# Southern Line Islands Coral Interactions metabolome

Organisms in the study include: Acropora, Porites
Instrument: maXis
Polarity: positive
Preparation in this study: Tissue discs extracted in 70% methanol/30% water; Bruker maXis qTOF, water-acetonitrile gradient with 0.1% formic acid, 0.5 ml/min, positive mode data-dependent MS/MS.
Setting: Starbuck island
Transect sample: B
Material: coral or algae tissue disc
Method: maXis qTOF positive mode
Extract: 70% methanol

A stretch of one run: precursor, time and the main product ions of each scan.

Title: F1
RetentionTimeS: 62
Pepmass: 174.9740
m_z: [138.9502,174.9737,156.9662,122.9503,88.9523,105.0339,100.9602,139.9509,140.9460,116.9631,106.9869,138.9775,158.9746,136.9226,117.0002]
rel_int: [100,97,93,51,50,48,47,46,44,41,38,36,36,30,11]

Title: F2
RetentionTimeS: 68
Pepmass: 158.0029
m_z: [116.9750,124.9705,102.0550,153.0214,154.8463,97.9562,142.9798,106.9625,133.9787,115.9671,127.0643,105.9808,98.9581,106.9934,107.9673,98.0967,118.9679,132.9876,131.0483,134.9412,53.9363,142.0782]
rel_int: [100,47,47,47,46,41,41,41,41,40,40,37,36,35,29,28,28,27,26,21,17,11]

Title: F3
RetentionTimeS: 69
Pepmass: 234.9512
m_z: [234.9482,194.9513,157.1209,191.1351,196.9462,165.9719,185.0723,177.9450,168.9700,170.9551,147.0486,93.0708,161.9375,174.9864,181.0543,138.9356,155.9380,198.9274,186.9372,142.0141,88.1097,136.9672,216.9405,218.9415,159.0930,76.9453]
rel_int: [100,60,56,56,56,54,49,47,46,46,44,43,43,42,40,38,38,35,34,32,27,25,22,17,16,6]

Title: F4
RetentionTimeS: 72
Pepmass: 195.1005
m_z: [138.9472,170.9627,134.9432,138.0945,173.0013,174.9862,119.9620,156.9636,116.9294,141.9808,156.0945,101.0160]
rel_int: [100,60,42,42,37,36,34,32,30,30,27,12]

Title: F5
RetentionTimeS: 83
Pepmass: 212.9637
m_z: [133.9776,173.9476,117.9314,196.9459,109.0785,85.9631,115.9692,168.9672,170.9678,140.9816,122.9671,109.0993,116.9271,134.9456,97.9626,97.8523,199.2262]
rel_int: [100,56,55,51,49,43,38,38,38,37,35,32,32,27,25,24,11]

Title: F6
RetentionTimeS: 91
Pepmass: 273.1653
m_z: [234.9477,117.0694,212.9223,191.9420,195.0068,216.9443,100.0182,185.9044,144.0802,159.0126,123.0511,198.9287,139.9603,179.0325,241.0643,252.9601,135.9418,170.0064,118.9852,140.9132,199.9238,96.9958,200.9212,156.9736,257.9099,203.1676,243.2619]
rel_int: [100,61,60,54,54,53,47,47,45,45,43,42,41,41,39,39,38,36,34,34,32,31,31,26,26,5,5]

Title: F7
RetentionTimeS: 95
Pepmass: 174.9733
m_z: [138.9506,174.9718,156.9612,120.9516,124.9731,128.9693,166.9630,116.9251,116.9725,157.9592,119.9206,139.9508,114.0843,158.9573,158.0927,158.9297,121.9364,92.8999,127.9564,133.0150]
rel_int: [100,87,62,52,44,43,40,35,35,32,30,29,27,27,26,26,25,23,12,7]

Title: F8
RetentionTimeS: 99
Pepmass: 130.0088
m_z: [116.9302,117.4424,44.9480]
rel_int: [100,12,9]

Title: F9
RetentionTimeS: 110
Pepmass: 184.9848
m_z: [115.9695,100.9571,126.9678,118.9722,123.9603,142.9859,119.9686,172.9700,120.9507,158.9700,113.9603,100.9318,119.9315,153.0164,107.0839,130.9571,133.9764,98.9614,99.9511,116.9725,104.9587,174.9758,146.9061,174.8994,156.9737,114.9577,120.0776,150.9601,116.9316,117.9951,143.0739]
rel_int: [100,65,62,58,54,53,49,49,48,48,47,45,45,45,44,44,43,42,42,42,39,38,32,32,31,25,25,23,19,17,10]

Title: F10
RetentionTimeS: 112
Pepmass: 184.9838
m_z: [125.9763,98.9628,100.9548,127.9499,124.9748,115.9673,116.9720,138.9653,120.9526,140.9772,142.9838,156.9591,97.9569,117.9282,119.0722,118.9658,130.9800,163.9651,99.9726,126.9635,112.9563,128.9580,147.8535]
rel_int: [100,65,63,50,49,48,47,45,44,41,41,41,39,39,39,38,36,34,33,33,31,29,27]

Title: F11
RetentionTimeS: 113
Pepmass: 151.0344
m_z: [116.9295,134.9418,128.0444]
rel_int: [100,69,29]

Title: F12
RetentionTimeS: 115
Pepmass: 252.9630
m_z: [216.9350,234.9479,198.9278,200.9412,236.9628,180.9232,234.9735,164.9248,199.9212,132.9579,119.0809,155.9133,184.9099,227.0286,166.9735,208.9362,140.9181,165.9079,218.9387,168.9701,219.9323,236.9322]
rel_int: [100,99,76,33,33,33,33,31,29,27,25,25,23,23,22,20,18,17,17,12,12,11]

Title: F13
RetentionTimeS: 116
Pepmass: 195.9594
m_z: [174.9744,156.9622,138.9516,134.9443,123.9603,87.9379,101.9504,141.9453,152.9475,96.1060,140.9582,142.1280]
rel_int: [100,69,68,55,43,43,31,29,25,23,22,4]

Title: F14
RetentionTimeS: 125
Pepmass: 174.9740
m_z: [106.9896,156.9605,174.9743,138.9532,117.9389,158.9665,158.1229,132.0024,116.9316,145.9475,122.9452,133.9557,125.0028,124.9862,97.9568,118.9223,93.9002,140.9598,116.9769,160.0865,134.9411,114.9833,108.9706,146.9713,107.1128,133.9764,128.9536,154.9900,147.8533,156.9936]
rel_int: [100,90,79,63,36,34,34,33,32,32,30,30,30,29,28,28,27,26,26,26,24,22,21,19,18,17,16,14,13,11]

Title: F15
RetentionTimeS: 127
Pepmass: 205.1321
m_z: [138.9617,182.9808,104.9596,136.9905,172.8915,135.9650,136.9760,177.8998,146.9640,134.9388,138.9872,118.9613,159.0955,168.1095,120.9549,164.9784,111.9031,156.9712,116.9273]
rel_int: [100,59,40,37,34,30,30,28,27,27,27,26,23,23,22,20,19,15,8]

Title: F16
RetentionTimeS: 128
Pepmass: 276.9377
m_z: [234.9461,198.9624,115.9693,202.1193,223.9529,252.9538,238.9183,216.9400,154.9577,203.9060,164.9272,195.9279,134.9458,156.9412,193.9521,269.9347,149.0270,232.9992,121.0677,213.8935,231.9280,176.0067,178.9793,192.0579]
rel_int: [100,57,54,54,54,49,48,46,45,45,44,42,40,40,40,40,39,38,33,33,32,31,28,21]

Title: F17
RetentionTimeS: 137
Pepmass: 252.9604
m_z: [198.9343,234.9480,217.9346,198.9121,115.9520,236.9408,172.9881,216.9385,195.9054,133.9117,165.8998,201.0762,238.1587,181.9174,252.9567,170.9964,181.1210,154.9352,217.8939,184.9122,119.9575,153.9310,84.8924]
rel_int: [100,58,49,44,38,37,34,31,27,21,21,21,20,19,19,18,16,15,15,13,8,7,5]

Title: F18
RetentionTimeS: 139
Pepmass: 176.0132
m_z: [156.9600,141.0265,138.9476,122.9582,116.9744,138.9752,115.9649,139.0738,106.9643,106.9913,174.1129,134.9478,133.9831,98.9599,157.9625,116.9290,125.0038,140.9527,132.8978,168.9645,114.0927,158.9723,128.1072,166.1074,135.9287,155.9825]
rel_int: [100,54,52,36,35,33,33,31,31,31,31,30,29,28,28,26,26,25,24,23,22,22,20,19,17,5]

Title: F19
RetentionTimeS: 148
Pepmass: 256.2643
m_z: [200.9207,235.9380,183.9122,140.9194,170.9626,164.0412,107.0817,198.9157,185.9259,252.9535,236.9395,216.9339,236.9837,141.0691,101.9503,205.9087,143.9870,192.8723,148.9470,176.8922,218.9353,190.9834,148.9880,98.9758,188.0215,173.0850,217.9380,253.9612,234.9520,118.9786,212.9743,199.8391,137.0276,201.9210,77.0202,96.0668]
rel_int: [100,92,66,61,49,48,46,45,44,44,43,41,41,40,39,38,37,37,36,36,36,35,34,33,32,31,31,31,30,30,30,28,25,19,6,6]

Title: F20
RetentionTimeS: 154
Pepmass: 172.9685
m_z: [138.9510,156.9583,116.9325,120.9558,134.9409,152.9571,120.9339,146.9710,135.9393,139.0151]
rel_int: [100,54,36,22,19,18,17,15,15,14]

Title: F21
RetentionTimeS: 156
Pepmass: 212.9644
m_z: [150.9652,184.9730,167.9596,192.9552,136.9204,157.0034,130.9638,195.9583,106.9621,168.9755,120.9471,125.9812,133.0471,107.9610,122.9641,124.9683,186.9616,188.0870,194.9093,148.9685,142.9833,128.9512,164.9500,170.0114,170.9913,172.0440,163.9036,116.9314,157.1007]
rel_int: [100,71,63,62,60,57,56,56,53,51,47,47,47,45,45,45,44,44,44,43,42,38,38,38,35,35,31,23,14]

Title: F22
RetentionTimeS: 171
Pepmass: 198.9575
m_z: [138.9476,156.9607,120.9518,138.9615,125.0016,174.9719,176.9663,138.9189,102.9495,168.9672,140.9509,97.9961,176.1570,114.1225,141.9593,116.9279,157.9600,176.0065,122.9499,157.0233,116.9788,158.9748]
rel_int: [100,91,84,41,29,29,29,26,25,25,25,24,21,21,19,17,16,14,12,10,9,8]

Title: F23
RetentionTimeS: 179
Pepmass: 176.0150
m_z: [156.9573,140.9574,116.9763,158.9722,154.9898,113.9674,97.9607,139.9530,151.9398,122.9584,138.9548,110.0056,114.0907,121.0610,128.1118,132.0023,134.9410,168.0216]
rel_int: [100,84,42,40,39,36,34,33,31,30,29,28,26,26,26,24,23,19]

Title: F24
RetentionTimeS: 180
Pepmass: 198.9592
m_z: [120.9521,138.9504,156.9668,134.9409,116.9328,140.9568,122.9469,176.9848,132.9116,140.0213,174.9744,150.9549,168.9593,148.9587,128.0483,157.9799,113.9567,116.9680,158.9646,120.9361,141.1139,122.1430,159.8970]
rel_int: [100,74,68,64,60,49,44,42,38,37,36,34,32,31,29,29,28,27,27,19,10,7,4]

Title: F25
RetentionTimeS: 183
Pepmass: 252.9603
m_z: [198.9296,234.9436,216.9406,236.9365,199.9203,212.9599,178.0696,93.0573,125.0307,174.9835,213.1633,232.9565,137.0952,156.9187,205.1184,211.0732,237.0543,119.8334,152.9523,158.9272,207.9100,138.9566,149.0099,153.9459,124.1198,218.9265,226.9473,184.8826,205.1583,195.9083,213.9254,159.9828,198.9792,219.0473]
rel_int: [100,90,70,46,38,35,35,33,30,30,30,29,28,28,28,28,27,26,26,25,25,24,24,24,22,22,22,21,21,20,16,12,11,11]

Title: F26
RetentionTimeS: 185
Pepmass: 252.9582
m_z: [198.9287,216.9333,234.9522,236.9489,194.9398,181.9711,180.9281,182.9713,167.9132,233.9539,191.9170,138.9682,191.9721,165.9792,214.9453,208.9242,156.9759,200.9323,166.9525,187.0239,218.9529,217.9409,199.9179,204.1388,223.8156]
rel_int: [100,84,58,39,38,35,34,34,33,33,33,30,30,30,28,27,26,23,22,21,20,19,11,10,4]

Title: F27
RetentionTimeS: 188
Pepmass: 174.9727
m_z: [156.9600,138.9510,120.9513,152.9520,97.9604,124.9725,142.9831,158.9606,133.9783,92.9112,94.8959,150.9569,139.9482,116.9313,140.9577,98.9741,113.9396,146.9757,166.9574,169.9722]
rel_int: [100,81,54,43,41,39,39,34,32,32,31,31,30,27,26,26,23,22,21,8]

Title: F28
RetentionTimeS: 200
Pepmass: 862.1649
m_z: [585.1343,142.9380,840.2040,156.0297,287.1933,832.2037,749.7911,209.0738,316.0844,784.2303,783.6452,849.8666,183.0574,678.2678,167.0451,584.1320,586.1427,362.0774,559.1402,742.0781,540.1349,539.1269,199.0828,652.8105,693.3995,587.1376,821.5809,557.1096,557.1464,681.9636,783.2051,782.2161,539.2933,506.7507,580.0572,110.0160]
rel_int: [100,57,49,47,47,47,46,44,44,44,43,43,42,42,41,41,41,37,37,37,36,35,34,32,32,30,30,29,29,26,24,22,15,13,12,7]

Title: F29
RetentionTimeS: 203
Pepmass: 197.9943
m_z: [138.9506,174.9741,156.9635,192.9608,139.9625,120.9514,176.9664,106.1364,154.9873,158.9723,118.9699,116.9338,169.9181,174.9229,150.9575,175.8349,56.0379]
rel_int: [100,72,68,53,49,41,40,39,38,37,35,32,30,26,24,13,10]

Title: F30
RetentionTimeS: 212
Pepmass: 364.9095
m_z: [363.1610,249.1628,322.0969,140.1463,198.0789,298.8900,362.2368,210.1142,319.1494,322.1397,322.9083,363.2284,151.0774,219.1032,288.9028,136.0717,321.3650,165.1239,362.3012,194.1182,281.9088,94.0757,321.0903,200.2276,282.7683,251.8942,299.9026]
rel_int: [100,43,30,30,30,28,26,26,25,25,23,22,22,22,22,20,19,18,18,17,17,14,13,13,11,9,6]
